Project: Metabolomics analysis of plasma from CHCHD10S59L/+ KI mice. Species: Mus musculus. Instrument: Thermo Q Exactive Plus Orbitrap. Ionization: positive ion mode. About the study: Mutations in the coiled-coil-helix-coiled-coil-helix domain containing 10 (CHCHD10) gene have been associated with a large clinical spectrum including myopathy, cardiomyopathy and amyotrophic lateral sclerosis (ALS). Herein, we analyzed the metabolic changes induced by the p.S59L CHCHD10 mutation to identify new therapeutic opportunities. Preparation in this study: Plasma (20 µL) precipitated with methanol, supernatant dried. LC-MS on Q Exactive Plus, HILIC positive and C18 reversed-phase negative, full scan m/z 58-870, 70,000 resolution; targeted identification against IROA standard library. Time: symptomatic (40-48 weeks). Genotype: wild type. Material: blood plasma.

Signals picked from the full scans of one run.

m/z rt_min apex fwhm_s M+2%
139.076 2.62 2.8e5 7 -
216.124 2.63 1.7e6 6 -
156.102 2.63 9.6e5 6 -
238.156 2.63 6.2e5 6 -
516.300 2.63 1.4e6 9 -
498.290 2.63 1.2e6 9 -
296.137 2.63 4.6e5 6 -
146.060 2.63 4.4e5 9 -
278.106 2.63 3.6e5 6 -
414.338 2.64 2.1e6 13 4
480.279 2.64 1.0e6 9 -
513.388 2.64 3.5e5 14 -
163.087 2.64 1.3e6 8 -
269.096 2.65 4.7e5 5 -
405.222 2.67 5.8e5 12 -
138.055 2.67 4.2e5 6 -
327.202 2.67 9.0e5 6 -
204.087 2.67 7.3e5 14 -
604.540 2.67 3.2e5 16 -
462.269 2.68 8.4e5 9 -
383.266 2.68 8.2e5 8 -
288.290 2.68 4.3e5 13 -
345.232 2.68 3.4e5 6 -
496.224 2.68 3.0e5 8 -
447.232 2.68 1.3e6 13 -
528.345 2.68 3.5e5 5 -
561.359 2.68 3.0e5 8 -
370.369 2.70 2.2e6 13 -
342.140 2.70 2.2e6 1 -
448.236 2.70 3.4e5 13 -
393.222 2.70 3.1e5 9 -
364.122 2.70 3.0e5 3 -
285.335 2.71 5.4e5 13 -
253.101 2.71 1.2e6 8 -
599.505 2.72 7.5e5 17 -
240.096 2.72 3.9e5 6 -
530.342 2.73 9.7e5 18 -
244.191 2.73 3.3e5 8 -
600.509 2.75 3.4e5 17 -
301.177 2.75 5.1e5 6 -
228.171 2.75 2.8e5 7 -
226.155 2.77 8.2e5 8 -
185.165 2.77 3.5e5 7 -
169.076 2.77 1.1e6 9 -
244.166 2.78 5.2e5 8 -
319.275 2.78 4.3e5 11 -
197.165 2.78 3.3e5 13 -
223.093 2.78 7.6e5 5 -
237.106 2.79 8.4e5 11 -
387.175 2.79 7.9e5 15 -
268.151 2.79 4.5e5 5 -
335.144 2.79 2.8e5 10 -
245.075 2.80 4.9e5 6 -
427.118 2.80 3.1e5 7 -
367.341 2.81 1.3e6 12 -
462.165 2.81 2.9e5 4 -
368.353 2.82 1.3e6 13 -
163.031 2.82 1.3e6 9 -
371.372 2.82 5.8e5 12 -
138.995 2.82 9.7e5 7 -
181.042 2.82 5.1e5 8 -
165.028 2.82 4.9e5 7 -
142.078 2.82 4.7e5 7 -
549.417 2.83 8.1e5 14 -
375.175 2.83 7.8e5 13 -
603.536 2.83 7.3e5 17 -
575.505 2.83 5.4e5 17 -
601.521 2.83 2.9e5 17 -
389.190 2.83 1.4e6 11 -
179.026 2.83 4.1e5 8 -
256.074 2.83 4.0e5 7 -
402.359 2.83 4.0e5 14 -
197.054 2.83 3.9e5 7 -
128.062 2.84 3.0e5 7 -
140.992 2.84 2.9e5 9 -
106.087 2.85 1.9e6 46 -
335.160 2.85 6.0e5 11 -
258.307 2.85 3.3e5 11 -
369.357 2.85 3.3e5 13 -
88.076 2.86 1.7e6 47 -
390.194 2.86 3.5e5 11 -
74.097 2.87 1.5e6 38 -
258.109 2.87 4.2e5 6 -
112.051 2.88 2.1e6 6 -
342.140 2.90 2.8e5 3 -
165.103 2.90 2.2e6 6 3
412.145 2.90 1.2e6 9 -
341.100 2.92 3.2e5 9 -
275.161 2.94 6.4e5 4 -
217.119 2.95 4.2e5 5 -
190.050 2.95 1.4e6 7 -
127.073 2.95 3.5e5 5 -
258.116 2.96 4.5e5 7 -
564.302 2.96 3.2e5 8 -
115.055 2.97 5.8e5 1 -
563.309 2.97 3.6e5 13 -
576.508 2.99 3.0e5 16 -
115.055 2.99 1.0e6 1 -
407.201 2.99 1.6e6 8 -
562.306 2.99 1.1e6 12 -
141.070 2.99 6.1e5 2 -
140.992 2.99 3.2e5 7 -
184.108 2.99 3.2e5 5 -
180.047 2.99 3.0e5 4 -
178.050 3.00 9.2e5 6 -
223.072 3.00 6.5e5 7 -
116.062 3.00 6.3e5 5 -
535.401 3.00 5.0e5 5 -
361.159 3.00 4.5e5 10 -
179.026 3.00 4.3e5 5 -
359.143 3.00 3.5e5 9 -
167.063 3.00 3.1e5 6 -
258.161 3.00 3.1e5 10 -
211.070 3.00 7.6e5 7 -
191.063 3.00 3.4e5 7 -
300.200 3.00 3.0e5 9 -
209.073 3.01 2.1e6 7 -
142.078 3.01 1.3e6 6 -
111.045 3.01 7.0e5 6 -
61.041 3.01 1.6e6 4 -
224.066 3.01 1.4e6 6 -
226.100 3.01 1.4e6 7 27
138.995 3.01 9.9e5 7 -
117.070 3.01 9.2e5 6 -
244.083 3.01 4.3e5 5 -
408.204 3.01 4.1e5 8 -
236.084 3.01 3.0e5 5 -
179.044 3.02 2.2e6 6 -
141.070 3.02 6.3e5 3 -
130.061 3.02 2.8e5 4 -
371.229 3.02 4.1e5 7 -
153.028 3.03 1.4e6 6 -
225.050 3.03 8.0e5 6 -
156.102 3.03 5.6e5 3 -
389.259 3.03 4.7e5 7 -
210.077 3.03 3.1e5 7 -
435.396 3.03 7.0e5 16 -
208.042 3.03 2.8e5 6 -
202.108 3.03 1.6e6 7 -
115.054 3.03 1.3e6 9 -
224.090 3.03 3.0e5 6 -
139.076 3.04 3.1e5 9 -
410.212 3.04 3.1e5 10 -
83.061 3.05 1.5e6 14 -
438.161 3.05 3.7e5 7 -
213.160 3.05 1.2e6 7 -
128.062 3.05 3.0e5 3 -
201.102 3.06 2.9e5 9 -
156.102 3.06 6.8e5 6 -
119.086 3.06 4.7e5 8 -
238.005 3.07 9.8e5 4 -
240.001 3.07 3.4e5 3 -
215.153 3.07 2.8e5 6 -
151.116 3.08 9.6e5 47 -
116.062 3.08 7.2e5 2 -
229.272 3.08 7.1e5 9 -
67.055 3.08 3.4e5 4 -
281.107 3.08 3.4e5 6 -
126.019 3.08 2.2e6 9 -
312.144 3.08 8.9e5 8 -
137.096 3.08 6.9e5 8 -
217.108 3.08 2.9e5 9 -
197.129 3.08 1.7e6 9 -
152.026 3.08 1.6e6 8 -
191.044 3.08 4.0e5 7 -
238.196 3.09 1.6e6 5 32
128.062 3.09 5.1e5 3 -
177.095 3.09 2.9e5 16 -
335.143 3.09 1.3e6 10 -
297.174 3.09 1.1e6 7 -
109.102 3.09 1.1e6 14 -
165.010 3.09 8.4e5 3 -
430.141 3.09 8.2e5 8 -
165.028 3.09 5.2e5 9 -
180.102 3.09 4.7e5 7 -
242.086 3.09 3.3e5 1 -
511.280 3.09 3.2e5 2 -
59.774 3.09 3.1e5 7 -
215.159 3.10 2.1e6 8 -
189.047 3.10 1.1e6 9 -
60.045 3.10 7.2e5 35 -
128.016 3.10 7.1e5 8 -
84.045 3.10 3.6e5 5 -
172.153 3.10 1.9e6 9 -
221.093 3.10 1.3e6 8 -
429.185 3.10 7.1e5 8 -
123.100 3.10 3.7e5 9 -
174.058 3.10 3.0e5 9 -
238.390 3.10 2.9e5 4 -
130.050 3.11 9.9e5 4 -
165.047 3.11 7.0e5 9 -
153.070 3.11 3.0e5 7 -
150.059 3.11 2.1e6 6 -
166.042 3.11 1.4e6 9 -
168.039 3.11 5.1e5 5 -
215.085 3.11 4.6e5 8 -
275.191 3.11 4.4e5 7 -
350.154 3.11 3.8e5 9 -
226.081 3.11 3.2e5 16 -
163.031 3.12 1.7e6 9 -
